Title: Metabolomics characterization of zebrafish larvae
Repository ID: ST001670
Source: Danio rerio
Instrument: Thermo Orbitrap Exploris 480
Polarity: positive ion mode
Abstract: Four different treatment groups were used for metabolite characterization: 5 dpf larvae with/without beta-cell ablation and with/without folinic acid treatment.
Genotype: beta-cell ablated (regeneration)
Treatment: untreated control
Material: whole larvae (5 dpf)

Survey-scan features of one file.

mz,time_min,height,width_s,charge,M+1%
298.201,2.27,9.3e4,9,-,-
356.243,2.27,9.0e4,10,-,-
314.232,2.27,8.9e4,7,-,-
231.174,2.27,8.9e4,4,-,-
253.195,2.27,8.8e4,3,-,-
390.275,2.27,8.0e4,4,-,-
269.086,2.29,2.2e5,7,-,-
257.057,2.29,1.6e5,7,-,-
222.103,2.29,1.5e5,5,-,-
323.185,2.29,1.4e5,9,-,-
236.128,2.29,1.4e5,7,-,-
366.249,2.29,1.2e5,6,-,-
294.137,2.29,1.1e5,7,-,-
502.338,2.29,9.4e4,5,-,-
346.259,2.29,9.2e4,14,-,-
420.346,2.29,7.6e4,4,-,-
178.086,2.29,7.3e4,6,-,-
295.190,2.30,5.3e5,14,-,-
274.084,2.30,2.0e5,5,-,-
209.154,2.30,1.3e5,18,-,-
201.033,2.30,1.2e5,7,-,-
223.112,2.30,1.1e5,7,-,-
277.180,2.31,3.8e5,8,-,-
432.236,2.31,2.9e5,7,-,-
241.180,2.31,1.3e5,7,-,-
268.199,2.31,1.2e5,7,-,-
415.212,2.32,4.3e5,7,1,31
250.180,2.32,3.9e5,5,1,21
97.835,2.32,3.1e5,3,-,-
339.253,2.32,2.9e5,11,-,-
271.190,2.32,2.7e5,12,-,-
334.053,2.32,2.6e5,5,-,-
269.175,2.32,2.4e5,10,-,-
288.217,2.32,2.2e5,11,-,-
251.164,2.32,1.9e5,16,-,-
302.150,2.32,1.9e5,6,-,-
187.126,2.32,1.9e5,8,-,-
165.078,2.32,1.8e5,7,-,-
299.185,2.32,1.8e5,10,-,-
300.180,2.32,1.7e5,10,-,-
345.185,2.32,1.6e5,9,-,-
317.026,2.32,1.6e5,7,-,-
239.082,2.32,1.5e5,5,-,-
270.170,2.32,1.2e5,7,-,-
256.154,2.32,1.1e5,8,-,-
286.201,2.32,1.1e5,9,-,-
314.196,2.32,1.0e5,13,-,-
330.181,2.32,1.0e5,4,-,-
286.238,2.32,9.6e4,15,-,-
283.227,2.32,9.5e4,11,-,-
232.137,2.32,9.1e4,6,-,-
178.035,2.32,8.9e4,4,-,-
225.185,2.32,8.9e4,14,-,-
223.169,2.32,8.8e4,14,-,-
254.096,2.32,8.5e4,3,-,-
309.170,2.32,8.2e4,14,-,-
373.131,2.32,8.1e4,7,-,-
181.073,2.32,7.8e4,5,-,-
321.206,2.32,7.3e4,12,-,-
291.159,2.32,7.3e4,7,-,-
404.220,2.33,5.3e5,6,1,28
302.233,2.33,4.9e5,8,1,22
344.243,2.33,3.8e5,14,-,-
426.306,2.33,3.3e5,7,1,34
253.180,2.33,2.9e5,10,-,-
267.159,2.33,2.7e5,12,-,-
225.196,2.33,2.2e5,5,-,-
270.243,2.33,2.0e5,7,-,-
256.227,2.33,1.9e5,7,-,-
307.190,2.33,1.8e5,12,-,-
738.507,2.33,1.7e5,12,1,46
235.169,2.33,1.5e5,15,-,-
237.185,2.33,1.4e5,14,-,-
279.159,2.33,1.4e5,14,-,-
212.118,2.33,1.3e5,6,-,-
331.131,2.33,1.2e5,6,-,-
330.191,2.33,1.2e5,14,-,-
321.243,2.33,1.1e5,13,-,-
758.625,2.33,1.1e5,9,-,-
344.207,2.33,9.9e4,16,-,-
310.238,2.33,8.7e4,6,-,-
324.202,2.33,8.4e4,4,-,-
239.201,2.33,7.9e4,11,-,-
414.285,2.33,7.8e4,5,-,-
854.496,2.34,6.9e5,6,1,60
166.086,2.34,6.2e5,6,-,-
584.605,2.34,5.9e5,12,-,-
171.138,2.34,5.1e5,7,-,-
294.228,2.34,4.2e5,6,-,-
255.159,2.34,3.6e5,9,-,-
583.602,2.34,3.5e5,12,-,-
158.154,2.34,3.3e5,5,-,-
279.232,2.34,3.2e5,9,1,20
311.179,2.34,2.7e5,5,1,35
277.201,2.34,2.6e5,5,-,-
432.254,2.34,2.5e5,6,1,26
291.195,2.34,2.4e5,9,-,-
510.249,2.34,2.3e5,7,1,32
175.148,2.34,1.8e5,9,-,-
97.947,2.34,1.7e5,6,-,-
759.629,2.34,1.4e5,13,-,-
197.117,2.34,1.2e5,16,-,-
546.364,2.34,1.1e5,5,-,-
308.207,2.34,9.9e4,5,-,-
341.196,2.34,9.8e4,14,-,-
418.235,2.34,9.7e4,5,-,-
324.275,2.34,9.6e4,5,-,-
803.676,2.34,9.3e4,12,-,-
184.060,2.34,9.2e4,4,-,-
332.280,2.34,7.9e4,6,-,-
776.656,2.35,7.2e5,12,-,-
356.280,2.35,6.3e5,8,1,22
368.264,2.35,5.9e5,6,1,18
775.652,2.35,4.4e5,12,-,-
173.154,2.35,4.0e5,5,-,-
271.101,2.35,3.8e5,7,-,-
294.243,2.35,3.0e5,10,-,-
211.169,2.35,2.9e5,7,-,-
193.159,2.35,2.6e5,9,-,-
400.233,2.35,2.3e5,4,-,-
292.121,2.35,2.2e5,6,-,-
445.335,2.35,2.1e5,8,-,-
774.649,2.35,2.1e5,14,-,-
272.185,2.35,2.0e5,7,-,-
242.211,2.35,1.9e5,9,-,-
277.237,2.35,1.8e5,8,-,-
237.149,2.35,1.8e5,16,-,-
327.134,2.35,1.3e5,7,-,-
181.122,2.35,1.3e5,14,-,-
351.238,2.35,1.3e5,6,-,-
338.163,2.35,1.2e5,5,-,-
281.138,2.35,1.0e5,13,-,-
244.191,2.35,1.0e5,6,-,-
278.248,2.35,1.0e5,10,-,-
219.138,2.35,9.8e4,11,-,-
165.127,2.35,9.8e4,15,-,-
370.122,2.35,9.7e4,3,-,-
284.186,2.35,9.6e4,14,-,-
773.646,2.35,9.2e4,14,-,-
302.160,2.35,8.6e4,10,-,-
612.628,2.35,8.6e4,13,-,-
314.269,2.35,8.5e4,14,-,-
307.248,2.35,8.4e4,5,-,-
203.179,2.35,8.3e4,6,-,-
115.112,2.35,7.6e4,4,-,-
209.095,2.35,7.6e4,3,-,-
337.237,2.35,7.3e4,9,-,-
207.174,2.35,7.3e4,10,-,-
274.165,2.37,6.9e5,7,-,-
253.155,2.37,5.6e5,7,1,18
400.306,2.37,5.3e5,9,1,31
330.058,2.37,5.0e5,5,-,-
294.264,2.37,3.6e5,8,1,17
239.139,2.37,1.8e5,6,-,-
226.180,2.37,1.6e5,9,-,-
123.080,2.37,1.6e5,14,-,-
330.228,2.37,1.3e5,16,-,-
240.196,2.37,8.2e4,3,-,-
183.078,2.38,5.8e5,5,-,-
246.170,2.38,1.8e5,8,-,-
338.290,2.38,1.1e5,7,-,-
262.165,2.38,9.1e4,5,-,-
444.332,2.39,6.8e5,8,-,-
308.280,2.39,3.5e5,7,-,-
279.093,2.39,2.4e5,12,-,-
254.175,2.39,2.4e5,7,-,-
302.196,2.39,2.1e5,10,-,-
269.211,2.39,2.0e5,14,-,-
856.509,2.39,2.0e5,10,-,-
253.144,2.39,1.8e5,14,-,-
258.170,2.39,1.7e5,13,-,-
582.599,2.39,1.6e5,12,-,-
312.253,2.39,1.6e5,11,-,-
266.197,2.39,1.6e5,5,-,-
239.128,2.39,1.5e5,10,-,-
195.138,2.39,1.5e5,14,-,-
197.154,2.39,1.4e5,8,-,-
193.122,2.39,1.4e5,14,-,-
167.107,2.39,1.3e5,10,-,-
293.196,2.39,1.3e5,6,-,-
463.131,2.39,1.2e5,8,-,-
223.064,2.39,1.2e5,13,-,-
284.222,2.39,1.1e5,8,-,-
383.279,2.39,1.1e5,9,-,-
310.222,2.39,1.0e5,5,-,-
161.132,2.39,8.8e4,14,-,-
324.290,2.39,8.7e4,5,-,-
345.247,2.39,8.0e4,16,-,-
143.107,2.39,7.7e4,5,-,-
173.165,2.39,7.4e4,5,-,-
321.264,2.39,7.2e4,3,-,-
298.274,2.40,6.8e5,8,1,18
577.414,2.40,3.2e5,6,-,-
396.332,2.40,2.5e5,7,-,-
291.253,2.40,2.4e5,8,-,-
382.280,2.40,1.8e5,7,-,-
286.165,2.40,1.8e5,7,-,-
522.249,2.40,1.7e5,6,-,-
179.143,2.40,1.7e5,10,-,-
179.064,2.40,1.5e5,11,-,-
